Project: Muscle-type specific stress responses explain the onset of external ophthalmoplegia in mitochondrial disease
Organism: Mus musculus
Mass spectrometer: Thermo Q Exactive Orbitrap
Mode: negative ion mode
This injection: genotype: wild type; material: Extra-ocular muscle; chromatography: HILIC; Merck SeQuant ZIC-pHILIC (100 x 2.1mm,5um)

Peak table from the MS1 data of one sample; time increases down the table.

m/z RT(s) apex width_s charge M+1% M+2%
179.056 859 3.3e5 31 - - -
116.960 859 2.8e5 13 - - -
56.996 859 2.1e5 10 - - -
103.015 860 2.0e5 12 - - -
73.030 862 1.7e5 10 - - -
91.040 863 6.0e5 59 - - -
213.078 863 2.7e5 29 - - -
74.994 866 4.6e5 51 - - -
171.139 866 2.6e5 13 - - -
103.040 866 1.9e5 6 - - -
74.025 869 3.0e5 21 - - -
170.943 871 3.8e5 10 - - -
85.030 872 2.7e5 11 - - -
165.041 872 1.7e5 14 - - -
320.062 873 2.9e5 10 - - -
94.993 873 1.7e5 14 - - -
75.009 874 3.3e5 25 - - -
152.927 876 2.5e5 30 - - -
98.967 878 2.2e5 7 - - -
60.021 879 2.8e5 51 - - -
100.986 879 2.3e5 23 - - -
61.006 881 4.8e6 5 - - -
102.056 881 3.2e5 53 - - -
115.040 882 2.6e5 23 - - -
179.056 887 2.9e5 11 - - -
131.083 894 4.4e5 20 - - -
116.929 895 2.8e5 63 - - -
60.980 897 3.3e6 6 - - -
147.030 903 2.0e5 33 - - -
73.030 903 1.8e5 11 - - -
60.022 904 1.9e5 9 - - -
60.980 905 2.0e6 8 - - -
71.014 905 2.3e5 26 - - -
179.056 905 2.2e5 11 - - -
72.009 906 2.3e5 12 - - -
100.986 907 2.7e5 22 - - -
94.993 910 2.7e5 16 - - -
62.013 911 2.2e5 18 - - -
59.985 913 2.7e5 13 - - -
237.124 914 2.7e5 57 - - -
74.025 920 2.4e5 24 - - -
60.981 925 4.3e6 5 - - -
329.982 926 4.5e5 11 - - -
87.045 926 1.6e5 5 - - -
114.933 928 1.5e6 13 - - -
226.882 928 4.6e5 6 - - -
111.930 928 4.3e5 11 - - -
113.937 928 3.4e5 12 - - -
91.649 928 1.4e5 21 - - -
80.965 930 5.2e5 18 - - -
248.863 930 1.9e5 6 - - -
59.025 931 1.9e5 18 - - -
60.980 933 5.1e6 9 - - -
74.994 934 4.8e5 60 - - -
114.056 935 2.0e5 15 - - -
60.988 937 1.4e6 15 - - -
134.961 937 2.5e5 18 - - -
129.092 937 1.9e5 12 - - -
59.985 937 1.5e5 8 - - -
61.010 938 3.7e5 42 - - -
213.078 939 2.7e5 70 - - -
60.998 940 1.3e6 14 - - -
192.023 941 2.2e5 11 - - -
136.950 943 2.5e5 22 - - -
59.025 943 1.9e5 10 - - -
209.030 946 2.1e5 18 - - -
91.040 949 6.8e5 102 - - -
179.056 949 2.8e5 19 - - -
73.029 949 1.8e5 12 - - -
227.202 950 3.4e5 63 - - -
87.045 951 2.0e5 23 - - -
114.056 952 1.9e5 13 - - -
152.927 954 3.6e5 23 - - -
194.946 962 3.9e5 57 - - -
60.998 963 1.7e6 19 - - -
60.988 963 1.5e6 13 - - -
60.021 964 2.3e5 9 - - -
100.986 964 1.6e5 12 - - -
75.009 965 4.1e5 11 - - -
237.124 965 3.9e5 46 - - -
60.981 966 4.0e6 6 - - -
101.025 966 3.3e5 156 - - -
147.030 966 2.5e5 5 - - -
146.102 966 2.3e5 11 - - -
152.927 966 1.7e5 8 - - -
209.030 968 2.6e5 14 - - -
98.967 969 1.6e5 18 - - -
134.961 970 2.0e5 15 - - -
145.098 971 2.8e6 14 - - -
85.030 971 2.6e5 97 - - -
203.089 973 1.7e5 7 - - -
164.072 973 1.3e5 12 - - -
61.006 976 5.1e6 6 - - -
74.025 978 1.9e5 17 - - -
59.025 979 2.3e5 18 - - -
192.023 981 3.2e5 21 - - -
91.649 981 1.4e5 24 - - -
60.981 984 1.2e6 6 - - -
60.955 985 2.2e5 21 - - -
60.021 987 2.3e5 63 - - -
136.950 990 2.8e5 27 - - -
134.961 994 2.5e5 17 - - -
60.988 995 2.1e6 8 - - -
87.045 996 2.0e5 19 - - -
115.040 997 4.3e5 19 - - -
59.997 997 2.0e5 44 - - -
117.020 1001 2.8e5 63 - - -
147.030 1004 2.7e5 27 - - -
88.041 1007 6.6e5 7 - - -
60.980 1010 4.2e6 5 - - -
131.083 1013 5.2e5 18 - - -
227.202 1013 2.6e5 76 - - -
110.073 1017 2.5e5 25 - - -
229.062 1017 1.5e5 6 - - -
94.981 1019 8.5e5 175 - - -
60.995 1020 4.0e6 6 1 7 -
271.081 1021 2.3e5 21 - - -
59.025 1021 1.7e5 15 - - -
213.078 1022 3.4e5 47 - - -
60.988 1023 1.4e6 17 - - -
110.073 1029 2.7e5 20 - - -
90.972 1032 1.1e6 109 - - -
60.981 1037 3.7e6 7 - - -
117.020 1037 1.8e5 21 - - -
129.092 1039 1.5e5 20 - - -
60.990 1042 1.4e6 11 - - -
179.056 1042 2.5e5 56 - - -
60.997 1043 1.2e6 18 - - -
60.930 1045 2.2e5 10 - - -
61.019 1045 1.9e5 8 - - -
73.030 1045 1.9e5 11 - - -
152.927 1046 3.7e5 39 - - -
91.649 1046 1.4e5 12 - - -
133.014 1047 2.1e5 15 - - -
74.025 1051 2.0e5 31 - - -
75.009 1053 2.5e5 34 - - -
227.202 1056 3.0e5 31 - - -
59.997 1056 2.1e5 49 - - -
110.073 1060 2.3e5 20 - - -
213.078 1064 2.4e5 18 - - -
233.155 1065 1.6e5 12 - - -
87.045 1066 1.9e5 17 - - -
179.056 1066 1.9e5 7 - - -
74.994 1067 5.8e5 57 - - -
102.056 1067 2.4e5 11 - - -
134.961 1068 2.3e5 13 - - -
91.649 1068 1.6e5 10 - - -
117.020 1071 1.8e5 18 - - -
61.006 1074 2.3e6 5 - - -
59.985 1076 1.9e5 14 - - -
103.015 1077 2.1e5 10 - - -
100.986 1082 2.1e5 20 - - -
60.021 1085 2.1e5 87 - - -
227.202 1087 2.2e5 14 - - -
60.988 1089 1.1e6 29 - - -
59.985 1091 2.7e5 12 - - -
116.960 1091 2.0e5 18 - - -
60.997 1092 1.3e6 14 - - -
129.092 1093 1.4e5 13 - - -
87.045 1095 2.3e5 11 - - -
101.025 1097 2.0e5 19 - - -
100.986 1098 1.6e5 13 - - -
61.005 1102 5.0e6 7 - - -
59.997 1102 2.2e5 24 - - -
91.649 1103 1.3e5 11 - - -
74.025 1105 2.7e5 35 - - -
194.946 1105 2.2e5 16 - - -
102.056 1107 2.3e5 17 - - -
73.030 1108 2.3e5 10 - - -
87.045 1110 1.4e5 6 - - -
75.009 1111 3.7e5 62 - - -
114.056 1111 1.4e5 10 - - -
98.967 1113 1.7e5 18 - - -
115.040 1115 2.8e5 33 - - -
74.994 1116 5.9e5 58 - - -
136.950 1117 2.4e5 95 - - -
338.989 1122 2.3e5 27 - - -
59.985 1124 2.7e5 23 - - -
101.025 1124 1.8e5 14 - - -
171.103 1127 1.4e5 13 - - -
134.961 1129 2.3e5 41 - - -
120.972 1130 2.6e5 44 - - -
199.170 1130 1.6e5 18 - - -
59.025 1134 1.9e5 8 - - -
59.997 1135 2.3e5 135 - - -
148.962 1136 1.6e5 13 - - -
102.056 1141 2.7e5 48 - - -
61.006 1142 4.3e6 8 - - -
213.078 1142 2.0e5 18 - - -
115.040 1147 2.8e5 49 - - -
60.996 1151 1.2e6 5 - - -
101.025 1151 3.2e5 8 - - -
134.961 1152 2.1e5 17 - - -
87.045 1158 2.5e5 39 - - -
100.986 1158 2.0e5 5 - - -
136.950 1159 2.7e5 50 - - -
91.649 1160 1.5e5 24 - - -
116.960 1161 1.8e5 17 - - -
59.025 1161 1.7e5 13 - - -
74.025 1163 2.5e5 73 - - -
